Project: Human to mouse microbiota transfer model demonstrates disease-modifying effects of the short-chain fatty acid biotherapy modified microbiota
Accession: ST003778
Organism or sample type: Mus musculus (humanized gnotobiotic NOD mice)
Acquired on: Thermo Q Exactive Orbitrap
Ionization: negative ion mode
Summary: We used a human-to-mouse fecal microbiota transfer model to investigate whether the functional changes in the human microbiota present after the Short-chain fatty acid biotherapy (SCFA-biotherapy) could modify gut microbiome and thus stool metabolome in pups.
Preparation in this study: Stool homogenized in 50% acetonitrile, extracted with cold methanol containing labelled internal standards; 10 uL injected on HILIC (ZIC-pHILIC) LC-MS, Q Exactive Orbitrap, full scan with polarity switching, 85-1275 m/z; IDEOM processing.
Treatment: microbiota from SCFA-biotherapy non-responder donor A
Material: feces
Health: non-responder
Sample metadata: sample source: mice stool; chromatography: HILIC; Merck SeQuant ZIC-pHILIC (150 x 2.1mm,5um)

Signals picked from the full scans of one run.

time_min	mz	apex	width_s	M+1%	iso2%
15.55	459.1722	2.5e5	94	-	-
15.57	275.1248	1.5e6	16	14	-
15.57	366.0496	6.8e5	27	16	-
15.57	246.1457	4.0e5	16	-	-
15.58	90.9712	1.5e6	18	-	-
15.58	281.1256	4.5e5	14	-	-
15.58	279.0669	3.1e5	13	-	-
15.58	375.1524	2.7e5	14	-	-
15.60	277.0693	7.1e5	16	-	-
15.60	117.0338	2.5e5	6	-	-
15.62	257.1255	1.1e6	14	12	-
15.62	171.0410	7.8e5	14	-	-
15.62	178.0720	3.4e5	22	-	-
15.62	264.0513	2.6e5	14	-	-
15.63	182.0128	2.1e6	15	-	-
15.63	273.1452	8.7e5	21	-	-
15.63	173.0929	2.7e5	20	-	-
15.65	336.0934	9.9e5	34	-	-
15.65	193.0352	6.0e5	21	-	-
15.65	175.0470	4.1e5	16	-	-
15.65	208.0284	2.9e5	21	-	-
15.65	279.0490	2.7e5	16	-	-
15.66	148.0614	7.1e5	16	-	-
15.66	117.0046	3.0e5	6	-	-
15.66	347.0977	2.5e5	21	-	-
15.66	450.1995	2.5e5	16	-	-
15.66	117.0268	2.4e5	20	-	-
15.68	207.0158	5.4e5	16	-	-
15.68	317.1471	4.5e5	15	-	-
15.68	495.1686	2.6e5	25	-	-
15.69	129.0192	8.0e5	22	-	-
15.69	203.0672	5.3e5	36	-	-
15.69	229.0827	3.4e5	17	-	-
15.69	286.0791	3.3e5	61	-	-
15.71	167.0348	2.4e6	16	9	-
15.71	301.1516	1.7e6	18	18	-
15.71	95.9856	1.2e6	18	-	-
15.71	154.9751	3.7e5	11	-	-
15.71	99.0086	3.6e5	23	-	-
15.71	222.0773	2.6e5	17	-	-
15.72	389.1242	1.1e6	22	18	-
15.72	251.0559	4.7e5	15	-	-
15.72	117.0337	4.7e5	4	-	-
15.72	210.0518	2.7e5	16	-	-
15.74	358.1618	2.4e6	21	18	-
15.74	443.1779	1.6e6	31	27	-
15.75	346.0557	5.6e5	16	17	-
15.75	468.1488	5.5e5	25	34	54
15.75	275.0666	3.8e5	16	-	-
15.75	301.1041	2.6e5	36	-	-
15.77	154.0510	4.5e5	24	-	-
15.77	223.0458	3.1e5	19	-	-
15.78	162.0771	2.1e6	14	8	-
15.78	313.1402	1.7e6	27	16	-
15.78	322.1142	9.1e5	18	13	-
15.78	194.0584	3.3e5	20	-	-
15.78	404.1304	3.2e5	20	-	-
15.80	432.1736	6.7e5	47	-	-
15.80	473.1501	3.4e5	41	-	-
15.81	405.1145	1.2e6	18	23	11
15.81	259.0821	8.0e5	19	-	-
15.81	210.9918	6.9e5	14	-	-
15.81	356.1196	3.5e5	18	-	-
15.81	365.1199	2.9e5	48	-	-
15.81	181.0506	2.6e5	19	-	-
15.81	134.0471	2.4e5	24	-	-
15.83	369.1661	7.0e5	16	-	-
15.83	204.9810	5.5e5	69	-	-
15.83	232.0458	2.6e5	16	-	-
15.83	333.0593	2.5e5	15	-	-
15.84	266.0882	7.4e5	18	-	-
15.84	230.0668	5.8e5	17	-	-
15.84	365.0990	2.4e5	14	-	-
15.86	90.9712	1.5e6	37	-	-
15.86	212.0442	7.4e5	15	-	-
15.86	315.1310	4.4e5	22	-	-
15.86	163.0399	3.8e5	17	-	-
15.87	322.0773	3.2e5	25	-	-
15.89	296.0885	1.7e6	27	15	-
15.89	342.1123	3.5e5	55	-	-
15.90	349.1613	1.0e6	46	-	-
15.90	299.0986	5.0e5	24	-	-
15.90	196.0704	4.1e5	15	-	-
15.94	321.1303	1.1e6	27	-	-
15.94	315.0709	3.9e5	23	-	-
15.94	363.0914	3.1e5	34	-	-
15.94	228.0626	2.8e5	27	-	-
15.95	104.0352	2.0e6	15	5	-
15.97	218.0126	6.3e5	17	-	-
15.97	579.1347	5.0e5	53	33	-
15.97	108.0423	3.3e5	15	-	-
15.97	201.0516	2.5e5	21	-	-
15.98	432.1991	2.9e5	19	-	-
15.98	273.1574	2.7e5	16	-	-
16.00	446.1891	3.5e5	22	-	-
16.01	293.1355	3.0e5	17	-	-
16.03	181.0141	4.6e5	23	-	-
16.03	290.0976	4.4e5	23	19	-
16.04	391.1717	4.4e5	16	-	-
16.04	195.0297	2.8e5	17	-	-
16.06	265.0566	4.0e5	16	-	-
16.07	228.1716	7.8e5	22	13	-
16.07	305.0814	6.6e5	10	21	-
16.07	232.0285	5.3e5	17	-	-
16.07	255.0508	4.3e5	22	-	-
16.07	282.0647	3.8e5	24	-	-
16.07	231.1349	3.4e5	17	-	-
16.07	160.0250	2.8e5	24	-	-
16.09	216.1352	1.1e6	17	8	-
16.09	157.0141	2.6e5	16	-	-
16.09	246.0730	2.5e5	18	-	-
16.10	239.0342	3.3e5	15	-	-
16.10	484.1673	2.5e5	43	-	-
16.13	244.1413	4.2e5	21	-	-
16.13	240.0183	3.6e5	17	-	-
16.13	258.0613	2.7e5	23	-	-
16.13	293.0454	2.4e5	16	-	-
16.15	286.0603	6.6e5	17	-	-
16.15	291.0724	4.7e5	21	-	-
16.15	240.0512	4.0e5	18	-	-
16.15	321.0870	2.8e5	19	-	-
16.18	289.1394	6.3e5	19	18	-
16.18	259.1296	2.6e5	15	-	-
16.18	221.0124	2.6e5	16	-	-
16.18	336.1676	2.5e5	16	-	-
16.18	243.0621	2.4e5	21	-	-
16.20	379.0644	8.0e5	34	-	-
16.23	327.1560	8.9e5	14	22	-
16.23	461.1885	8.7e5	72	-	-
16.24	132.0665	9.2e5	14	-	-
16.24	301.0784	2.7e5	23	-	-
16.26	333.0821	9.1e5	21	16	-
16.29	145.0141	1.1e6	37	-	-
16.29	167.9971	9.4e5	14	-	-
16.29	145.0617	4.5e5	20	-	-
16.30	307.1145	7.9e5	18	-	-
16.30	332.1462	6.1e5	19	21	-
16.32	430.1015	2.7e5	17	-	-
16.36	247.0306	3.1e5	13	-	-
16.38	293.0992	6.3e5	24	-	-
16.38	168.0301	2.9e5	18	-	-
16.39	262.0566	1.9e6	17	11	-
16.39	230.0304	6.3e5	17	12	-
16.41	433.1816	1.1e6	24	25	-
16.41	300.0124	3.8e5	13	-	-
16.41	103.0107	3.5e5	12	-	-
16.41	130.5246	3.2e5	14	-	-
16.41	102.9903	2.8e5	9	-	-
16.41	102.9932	2.4e5	16	-	-
16.43	122.0246	1.1e6	20	-	-
16.43	315.1309	5.5e5	21	15	-
16.43	232.1300	4.0e5	13	-	-
16.43	437.1406	2.8e5	18	-	-
16.44	254.8611	6.3e5	61	-	-
16.44	166.0144	4.9e5	19	-	-
16.44	287.1356	4.8e5	15	-	-
16.44	381.2140	4.3e5	20	21	-
16.46	221.9719	9.2e5	18	10	-
16.46	323.1457	8.0e5	23	15	-
16.46	204.9131	4.7e5	124	-	-
16.47	298.0808	7.5e5	13	10	-
16.49	260.0343	1.3e6	15	11	-
16.49	322.0777	5.9e5	19	-	-
16.49	103.0151	3.2e5	13	-	-
16.50	178.0719	1.9e6	18	7	-
16.50	276.0722	1.2e6	24	-	-
16.52	327.0831	1.2e6	16	17	-
16.52	261.1454	6.3e5	17	19	-
16.52	421.0985	3.7e5	17	-	-
16.53	271.1034	1.3e6	15	14	-
16.53	300.8595	2.5e5	42	-	-
16.53	216.0278	2.4e5	15	-	-
16.55	177.0403	5.4e5	16	-	-
16.55	202.1195	5.4e5	18	-	-
16.55	251.1399	5.0e5	16	-	-
16.55	358.7989	3.5e5	38	-	-
16.56	182.9311	1.3e6	84	-	-
16.56	295.1297	1.0e6	14	20	-
16.56	270.0732	5.6e5	13	-	-
16.56	117.9628	3.4e5	54	-	-
16.58	175.0246	2.5e6	17	7	-
16.58	138.9414	1.3e6	86	-	-
16.58	298.8614	1.0e6	44	-	-
16.58	200.9417	8.0e5	95	-	-
16.58	274.1406	5.6e5	16	-	-
16.58	274.1045	5.0e5	20	-	-
16.58	222.8848	4.6e5	52	-	-
16.58	187.0246	4.5e5	16	-	-
16.58	320.8445	4.2e5	53	-	-
16.58	161.0089	3.0e5	13	-	-
16.58	203.0672	2.9e5	16	-	-
16.59	292.8274	5.3e5	39	-	-
16.59	367.1983	4.9e5	15	-	-
16.59	177.9313	4.9e5	46	-	-
16.59	436.7732	4.0e5	36	-	-
16.59	140.9787	2.9e5	66	-	-
16.61	469.2034	4.9e5	24	23	-
16.61	352.0882	3.4e5	30	-	-
16.62	260.9054	1.7e6	50	-	-
16.62	276.8534	6.5e5	45	-	-
